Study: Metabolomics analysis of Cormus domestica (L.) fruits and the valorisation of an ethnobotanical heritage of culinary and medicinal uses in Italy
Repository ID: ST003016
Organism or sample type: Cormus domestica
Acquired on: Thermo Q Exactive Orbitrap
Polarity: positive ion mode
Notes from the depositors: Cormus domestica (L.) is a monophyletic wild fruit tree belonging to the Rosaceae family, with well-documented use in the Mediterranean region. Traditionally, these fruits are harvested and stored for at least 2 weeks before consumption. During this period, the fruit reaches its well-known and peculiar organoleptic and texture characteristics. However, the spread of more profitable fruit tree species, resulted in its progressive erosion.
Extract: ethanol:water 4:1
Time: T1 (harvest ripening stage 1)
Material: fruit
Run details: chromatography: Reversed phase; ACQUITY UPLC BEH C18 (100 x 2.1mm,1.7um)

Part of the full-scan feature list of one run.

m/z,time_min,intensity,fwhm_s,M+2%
610.360,9.79,1.8e6,3,-
585.870,9.79,1.6e6,2,-
607.883,9.80,1.2e6,2,-
632.374,9.80,9.9e5,3,-
199.169,9.80,9.2e6,2,-
304.248,9.80,5.2e6,2,-
111.117,9.80,4.8e6,2,-
287.221,9.80,2.9e6,2,-
439.339,9.80,1.3e6,3,-
332.279,9.80,1.1e6,3,-
316.248,9.80,1.1e6,2,-
90.976,9.81,7.3e6,50,-
300.289,9.82,1.1e6,3,-
307.260,9.82,1.1e6,4,-
313.235,9.82,3.4e6,3,-
310.169,9.82,1.1e6,2,-
493.328,9.83,2.6e6,3,-
277.216,9.83,6.5e6,2,-
273.206,9.83,4.7e6,3,-
339.190,9.83,2.7e6,2,-
311.126,9.83,2.2e6,4,-
315.156,9.84,2.6e6,3,-
357.261,9.84,2.3e6,3,-
393.261,9.84,1.8e6,4,-
335.219,9.84,2.2e6,3,-
341.145,9.85,1.7e6,3,55
263.198,9.85,1.6e6,3,-
367.215,9.85,1.5e6,3,-
341.206,9.85,8.1e6,3,-
381.194,9.85,2.6e6,2,-
335.189,9.85,2.1e6,2,-
409.193,9.85,1.2e6,3,-
331.188,9.85,1.2e6,2,-
320.255,9.86,3.4e6,2,-
401.287,9.86,1.6e6,3,-
162.991,9.86,1.3e6,10,-
298.274,9.86,1.3e6,2,-
297.204,9.86,1.2e6,2,-
269.208,9.86,2.6e6,2,-
375.214,9.86,1.9e6,2,-
330.336,9.86,1.2e6,3,-
312.253,9.87,4.2e6,2,-
113.096,9.87,1.1e6,27,-
183.101,9.87,2.1e6,3,-
395.276,9.87,1.9e6,3,-
551.318,9.88,6.0e6,4,-
441.188,9.88,4.4e6,3,-
419.240,9.88,4.3e6,3,-
719.433,9.88,1.6e6,2,-
226.159,9.88,1.3e6,2,-
827.439,9.88,6.9e6,2,14
329.159,9.88,4.9e6,2,-
462.305,9.88,4.2e6,2,-
493.201,9.88,3.1e6,2,-
448.290,9.88,2.9e6,2,-
293.208,9.88,1.9e6,3,-
253.119,9.88,1.6e6,2,-
487.185,9.88,1.5e6,2,-
246.112,9.88,1.0e6,2,-
323.198,9.88,1.0e6,3,-
420.259,9.88,1.0e6,2,-
595.344,9.89,6.7e6,3,8
463.266,9.89,6.4e6,4,-
476.321,9.89,1.1e6,2,-
307.224,9.89,1.1e6,3,-
639.370,9.89,5.9e6,3,-
763.459,9.89,3.2e6,1,-
368.279,9.89,1.9e6,2,-
507.292,9.90,5.7e6,5,-
384.310,9.90,2.5e6,2,-
634.415,9.90,2.1e6,3,-
377.208,9.90,2.1e6,2,-
502.337,9.90,1.7e6,4,-
227.128,9.90,8.0e6,3,-
683.397,9.90,4.4e6,3,-
121.065,9.90,2.5e6,4,-
165.091,9.90,1.2e6,3,-
727.423,9.91,3.7e6,3,-
375.206,9.91,1.8e6,2,-
339.252,9.91,1.3e6,3,-
302.305,9.92,4.1e6,3,-
371.326,9.92,3.6e6,2,-
397.219,9.92,3.1e6,2,-
351.250,9.92,2.5e6,3,-
421.234,9.92,2.0e6,2,-
722.468,9.92,1.6e6,3,-
546.363,9.92,1.6e6,4,-
324.287,9.92,1.2e6,3,-
394.742,9.92,1.0e6,2,-
101.314,9.92,1.0e6,2,-
428.336,9.92,4.2e6,2,-
419.232,9.92,3.0e6,2,-
441.245,9.92,2.6e6,3,-
771.449,9.92,2.4e6,3,-
271.154,9.92,2.3e6,2,-
393.308,9.92,2.2e6,2,-
335.255,9.92,2.1e6,2,-
590.389,9.92,2.0e6,4,-
678.442,9.92,1.8e6,3,-
416.755,9.92,1.7e6,2,-
414.321,9.92,1.5e6,2,-
766.494,9.92,1.3e6,2,-
815.475,9.92,1.2e6,3,-
313.273,9.92,1.2e6,3,-
353.266,9.93,4.0e6,2,-
458.347,9.93,2.7e6,2,-
438.768,9.93,1.8e6,2,-
467.231,9.93,1.5e6,2,-
93.054,9.93,1.4e6,180,-
472.362,9.93,4.9e6,2,-
319.224,9.93,4.7e6,3,-
279.232,9.93,4.4e6,2,-
465.260,9.93,3.0e6,2,-
79.075,9.93,2.9e6,14,-
474.342,9.93,1.6e6,2,-
460.780,9.93,1.4e6,2,-
112.320,9.93,1.2e6,2,-
300.289,9.93,1.0e6,3,-
463.258,9.94,1.9e6,2,-
233.129,9.94,1.0e6,2,-
516.388,9.94,3.1e6,2,-
322.271,9.94,1.9e6,2,-
511.257,9.94,1.7e6,2,-
485.272,9.94,1.3e6,3,-
502.373,9.94,1.2e6,2,-
255.142,9.95,7.3e6,2,-
553.313,9.95,5.8e6,2,-
79.075,9.95,3.6e6,5,-
509.287,9.95,3.6e6,2,-
560.415,9.95,3.4e6,2,-
123.327,9.95,1.2e6,2,-
597.339,9.95,6.5e6,3,11
555.284,9.95,1.3e6,2,-
546.398,9.95,1.3e6,3,-
599.311,9.95,1.2e6,2,-
134.333,9.95,1.0e6,2,-
641.365,9.96,5.9e6,2,14
604.441,9.96,2.8e6,2,-
687.362,9.96,1.1e6,2,-
107.049,9.96,6.9e6,2,-
324.253,9.96,4.9e6,2,-
648.467,9.96,1.5e6,3,-
311.152,9.96,1.3e6,2,-
291.180,9.96,1.1e6,3,-
693.380,9.96,1.0e6,3,-
321.182,9.97,9.8e6,3,-
685.392,9.97,4.6e6,3,17
74.377,9.97,3.4e6,3,-
195.101,9.97,3.4e6,2,-
251.164,9.97,2.7e6,2,-
73.828,9.97,2.5e6,3,-
73.827,9.97,2.0e6,3,-
149.059,9.97,1.6e6,2,-
333.165,9.97,1.4e6,3,-
692.494,9.97,1.3e6,2,-
391.734,9.97,1.1e6,3,-
313.193,9.97,1.1e6,2,-
335.206,9.97,1.1e6,2,-
343.195,9.97,9.9e6,2,-
365.208,9.97,7.9e6,3,-
74.379,9.97,4.4e6,3,-
79.269,9.97,2.4e6,3,-
737.406,9.97,1.7e6,3,-
74.490,9.97,1.4e6,3,-
74.489,9.97,1.2e6,3,-
399.204,9.97,1.2e6,2,-
355.178,9.97,1.2e6,2,-
779.514,9.98,8.5e6,3,14
79.271,9.98,2.7e6,3,-
344.315,9.98,2.4e6,3,-
421.216,9.98,1.7e6,3,-
79.382,9.98,1.1e6,3,-
443.730,9.98,9.9e5,2,-
387.221,9.98,5.5e6,2,-
423.265,9.98,4.7e6,2,-
409.234,9.98,4.2e6,2,-
823.540,9.98,4.1e6,2,-
729.418,9.98,3.3e6,3,23
431.247,9.98,2.8e6,3,-
773.444,9.98,2.5e6,3,-
867.566,9.98,1.9e6,2,-
84.162,9.98,1.6e6,3,-
78.720,9.98,1.6e6,3,-
453.260,9.98,1.5e6,3,-
84.161,9.98,1.5e6,3,-
781.432,9.98,1.4e6,3,-
78.719,9.98,1.3e6,3,-
451.313,9.99,9.5e6,2,-
473.326,9.99,7.2e6,2,-
884.593,9.99,6.5e6,2,19
445.278,9.99,6.3e6,3,-
407.287,9.99,5.1e6,2,-
464.813,9.99,3.3e6,2,-
442.800,9.99,3.3e6,2,-
928.619,9.99,2.3e6,2,-
495.841,9.99,2.3e6,2,-
511.317,9.99,2.2e6,2,-
465.241,9.99,1.6e6,2,-
378.224,9.99,1.6e6,2,-
817.470,9.99,1.5e6,3,-
